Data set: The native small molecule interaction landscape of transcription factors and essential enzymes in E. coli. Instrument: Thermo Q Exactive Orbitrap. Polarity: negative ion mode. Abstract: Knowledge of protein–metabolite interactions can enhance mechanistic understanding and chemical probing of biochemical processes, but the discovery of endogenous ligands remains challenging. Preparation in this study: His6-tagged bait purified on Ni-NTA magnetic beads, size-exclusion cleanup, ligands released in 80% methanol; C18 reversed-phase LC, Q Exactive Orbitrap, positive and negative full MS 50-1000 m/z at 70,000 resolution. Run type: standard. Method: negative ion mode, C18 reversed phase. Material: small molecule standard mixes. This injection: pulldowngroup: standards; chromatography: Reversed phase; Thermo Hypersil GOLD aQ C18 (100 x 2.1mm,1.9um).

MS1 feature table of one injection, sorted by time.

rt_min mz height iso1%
8.44 431.264 3.5e4 -
8.45 437.399 4.8e4 -
8.45 581.317 4.3e4 -
8.45 413.254 3.9e4 -
8.45 274.972 3.8e4 -
8.45 493.498 3.3e4 -
8.47 532.907 1.0e5 -
8.47 552.869 6.7e4 -
8.47 484.881 6.3e4 -
8.47 545.295 5.4e4 -
8.47 451.254 5.4e4 -
8.47 253.144 3.8e4 -
8.49 452.455 9.1e4 -
8.49 454.891 7.6e4 -
8.49 374.190 4.2e4 -
8.49 453.926 3.6e4 -
8.50 719.655 4.5e4 -
8.50 539.269 4.5e4 -
8.52 231.087 5.7e4 -
8.52 717.712 5.3e4 -
8.52 481.228 5.3e4 -
8.52 383.171 4.5e4 -
8.52 290.090 3.9e4 -
8.52 300.153 3.8e4 -
8.52 301.144 3.7e4 -
8.54 214.152 4.7e4 -
8.54 549.291 4.5e4 -
8.54 183.065 4.4e4 -
8.56 509.420 3.9e4 -
8.56 283.080 3.7e4 -
8.57 591.462 9.3e4 -
8.57 369.264 4.3e4 -
8.57 185.045 3.7e4 -
8.61 696.878 6.0e4 -
8.61 686.849 5.6e4 -
8.62 537.290 4.4e4 -
8.62 413.181 3.9e4 -
8.62 535.545 3.7e4 -
8.64 479.446 4.2e4 -
8.64 791.551 4.0e4 -
